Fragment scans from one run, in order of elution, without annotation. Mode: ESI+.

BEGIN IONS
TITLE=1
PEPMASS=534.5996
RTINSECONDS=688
97.9790 25
107.0069 21
250.2916 20
252.3012 27
264.0318 23
264.3067 100
265.3087 72
282.3209 29
284.3397 20
286.2047 20
286.3492 56
462.1863 21
520.6580 50
532.6249 71
END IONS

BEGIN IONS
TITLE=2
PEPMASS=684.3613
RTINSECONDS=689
207.0842 40
225.0949 53
239.1504 45
240.1511 48
300.1360 35
355.1528 97
356.1505 37
359.1106 100
360.1129 55
429.1858 95
430.1889 50
431.1830 35
615.6340 58
616.6312 37
END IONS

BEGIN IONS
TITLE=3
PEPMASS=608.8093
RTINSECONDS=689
109.1233 70
141.1787 45
239.1449 48
313.3499 100
323.3954 46
342.3926 55
463.3687 60
520.6935 62
520.7205 57
543.4732 47
590.7493 51
605.5530 70
605.6391 55
608.8146 93
END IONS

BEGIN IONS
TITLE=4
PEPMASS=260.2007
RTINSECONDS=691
130.0786 8
146.0810 19
147.0897 41
167.9705 9
174.0781 8
175.0864 100
175.1250 15
176.0922 25
186.0795 19
188.0972 29
189.1020 16
198.1044 8
200.1365 12
260.2013 81
END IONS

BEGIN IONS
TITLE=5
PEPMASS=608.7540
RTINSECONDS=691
151.1680 29
160.1592 26
189.1854 34
240.2771 32
284.3374 54
482.5910 32
520.6545 100
521.0624 27
521.6484 47
539.6549 43
575.5754 30
590.6965 32
606.6392 31
608.7529 49
END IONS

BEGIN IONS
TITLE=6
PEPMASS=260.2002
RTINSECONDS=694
107.0706 11
146.0797 11
147.0896 13
148.1061 8
155.0836 7
169.1429 9
174.0960 7
175.0884 100
176.0928 23
186.0938 8
188.0976 25
189.1024 9
234.1517 7
260.2018 59
END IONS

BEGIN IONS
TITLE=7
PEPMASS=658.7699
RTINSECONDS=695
124.1191 14
125.0933 12
139.1272 13
164.0473 12
166.1496 15
181.2347 15
218.9742 12
254.3144 12
424.3989 14
500.3620 16
604.4805 14
608.7059 12
614.6601 13
658.7702 100
END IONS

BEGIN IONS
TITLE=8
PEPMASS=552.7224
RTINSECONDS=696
264.3255 100
270.3337 37
278.3480 41
284.3534 37
311.3644 38
492.6559 71
493.6546 43
494.6622 29
510.6606 41
520.7018 42
550.6042 55
550.7131 53
550.7323 53
552.7222 52
END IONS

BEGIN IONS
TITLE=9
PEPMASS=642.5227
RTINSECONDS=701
111.1168 10
115.1122 11
122.0291 11
123.1206 23
179.1815 16
254.2595 10
300.2944 9
337.2772 13
457.3503 10
580.5826 10
596.7337 10
627.5327 12
639.3895 9
642.5198 100
END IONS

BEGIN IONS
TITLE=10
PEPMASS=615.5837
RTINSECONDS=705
101.0886 6
139.0931 6
313.3195 8
314.3190 7
335.3162 6
337.3217 18
338.3256 10
339.3343 6
341.2856 6
350.2635 7
359.2973 8
385.8203 6
487.3279 6
615.5873 100
END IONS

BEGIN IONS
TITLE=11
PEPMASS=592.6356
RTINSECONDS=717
211.0976 17
282.3119 30
284.3392 24
285.3448 16
307.3570 45
308.3367 24
309.3387 22
323.2232 15
325.3666 50
326.3670 24
338.3741 16
589.4780 15
590.6481 56
592.6304 100
END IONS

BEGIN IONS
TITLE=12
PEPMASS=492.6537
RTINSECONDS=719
125.1677 6
153.0359 6
165.1651 6
177.1080 6
228.2756 6
247.3026 6
257.0570 6
335.1695 6
341.1208 7
445.4131 6
457.3359 6
479.3619 6
490.4027 6
492.6544 100
END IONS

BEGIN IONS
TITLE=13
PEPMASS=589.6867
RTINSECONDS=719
111.1412 11
150.1331 9
229.2287 9
247.2869 9
307.2430 9
307.3738 23
308.3587 100
309.1975 11
309.3695 26
325.3865 28
326.3935 22
525.4188 9
572.6980 13
587.6987 13
END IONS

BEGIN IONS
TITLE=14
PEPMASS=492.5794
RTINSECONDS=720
139.0466 7
166.1077 11
208.0852 7
240.2833 11
254.3028 8
268.3092 9
270.3342 7
272.3090 9
282.3292 10
286.3264 11
311.0842 7
478.5612 12
490.5292 8
492.5815 100
END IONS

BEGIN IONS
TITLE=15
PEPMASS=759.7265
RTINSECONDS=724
142.1387 14
184.0856 100
190.1270 15
191.0930 14
208.0164 14
260.7392 16
281.0733 14
340.3194 15
480.5770 16
482.5626 15
589.5939 18
694.6075 24
757.7133 17
757.7247 23
END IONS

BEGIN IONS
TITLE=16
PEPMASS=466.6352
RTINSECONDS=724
116.0830 69
122.1291 63
124.1121 62
136.1275 60
140.1485 85
273.1307 68
302.1648 69
329.9874 68
352.6787 59
360.9853 78
390.7411 60
412.3180 61
436.0674 62
464.5695 100
END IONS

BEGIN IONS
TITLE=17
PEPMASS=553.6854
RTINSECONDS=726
176.1685 16
226.2854 27
254.3194 92
255.3212 23
266.3262 18
268.3354 36
282.3537 100
296.3648 25
297.2639 23
493.6664 17
526.8555 17
534.6256 24
550.6880 26
551.6848 17
END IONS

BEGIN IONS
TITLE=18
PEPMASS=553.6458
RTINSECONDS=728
226.2668 17
240.2872 12
241.0678 13
254.3010 48
268.3206 17
282.3336 100
283.3365 14
464.5486 25
492.5810 49
493.5825 10
511.6120 16
520.6173 10
534.5980 15
551.6324 19
END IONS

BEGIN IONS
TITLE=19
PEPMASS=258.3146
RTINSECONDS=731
116.0547 8
118.0790 8
123.1131 9
130.0863 17
146.0888 8
147.0884 17
148.1163 12
162.0771 8
175.0867 100
176.0893 8
184.1244 8
184.2270 10
186.0789 12
188.0987 37
END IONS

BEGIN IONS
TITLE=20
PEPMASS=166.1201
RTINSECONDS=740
95.0726 5
102.9595 8
107.0752 14
109.0877 10
120.0951 6
121.0905 6
123.1047 6
124.1040 100
125.0856 9
125.1077 16
126.1019 10
137.0743 9
147.0960 6
148.1031 5
END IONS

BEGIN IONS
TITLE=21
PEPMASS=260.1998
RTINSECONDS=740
107.0743 7
115.0697 7
130.0859 12
133.0706 19
147.0892 19
162.0747 8
175.0864 100
176.0896 21
186.0849 11
188.0945 28
199.0091 8
215.1457 8
219.1942 7
260.1995 56
END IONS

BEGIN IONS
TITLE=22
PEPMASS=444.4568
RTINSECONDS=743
111.0894 10
129.0708 8
135.0114 13
189.1642 6
254.2750 6
284.1651 7
318.7108 7
354.2082 6
355.2265 7
386.4318 9
396.3599 6
397.4784 8
441.3846 7
444.4603 100
END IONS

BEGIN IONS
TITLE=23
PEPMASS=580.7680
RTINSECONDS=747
218.0907 44
230.8521 42
256.1669 43
256.3199 38
311.3600 49
328.2854 34
492.6667 78
510.6781 61
511.6714 38
518.3710 43
519.6301 34
520.7039 92
521.7048 100
538.7314 37
END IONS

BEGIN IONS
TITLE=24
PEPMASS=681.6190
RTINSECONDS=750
139.1842 14
144.1651 12
183.0585 12
214.1969 13
381.2448 50
382.2563 39
401.2347 13
401.3582 14
415.3949 16
437.3357 18
459.2295 15
588.3610 11
668.9460 12
681.6156 100
END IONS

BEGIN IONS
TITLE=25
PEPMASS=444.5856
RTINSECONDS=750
114.1317 81
124.1305 79
139.1584 84
145.1430 75
149.0587 82
166.1921 85
217.2541 100
243.1172 87
247.3106 79
263.3285 75
381.2211 78
385.3156 81
420.4426 97
442.5093 82
END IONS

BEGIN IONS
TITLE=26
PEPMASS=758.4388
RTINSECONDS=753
184.1245 65
240.1611 39
281.1295 52
295.1819 59
299.1481 68
300.1554 30
355.1699 38
359.1327 43
360.1310 31
429.2141 100
430.2108 42
504.2443 30
645.8481 35
713.6089 32
END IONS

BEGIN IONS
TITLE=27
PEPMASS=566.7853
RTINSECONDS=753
99.0093 32
115.9008 30
159.0076 28
277.2895 29
291.3068 32
301.3749 35
311.3810 58
412.2427 31
431.9033 33
464.6558 100
510.7123 61
511.7154 43
520.7385 75
546.7112 33
END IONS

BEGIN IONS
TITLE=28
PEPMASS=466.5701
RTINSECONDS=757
109.1172 6
214.2500 6
223.1964 8
228.2692 8
235.1304 6
240.8960 6
242.2854 6
266.3088 5
284.3360 5
367.7150 6
390.2669 6
464.3751 7
464.9450 7
466.5682 100
END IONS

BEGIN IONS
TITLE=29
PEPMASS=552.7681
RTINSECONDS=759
158.8903 43
169.0645 47
196.8242 44
464.6526 100
492.6997 77
493.7004 87
495.7199 43
510.7121 52
511.7063 73
515.4523 48
520.7234 61
521.7453 65
550.7765 68
552.7762 54
END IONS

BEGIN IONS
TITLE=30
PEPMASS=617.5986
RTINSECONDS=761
168.0948 6
181.1818 7
187.1256 6
305.3041 9
306.2826 7
313.3145 8
315.3348 6
339.3413 13
374.8412 10
509.7905 6
558.4634 6
573.7166 7
615.7131 6
617.5973 100
END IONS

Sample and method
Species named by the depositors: Pseudomonas aeruginosa group
Acquired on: maXis
Study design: Sputum samples from people with cystic fibrosis, healthy controls and a control group were grown in artificial media mimicking the CF lung at different pH values. The design tests how medium pH affects the metabolome of the resulting cultures. Raw sputum samples are also included.
Health: cystic fibrosis
Setting: pH 7.5
Material: sputum culture in artificial CF medium
Study: WinCF pH Experiments
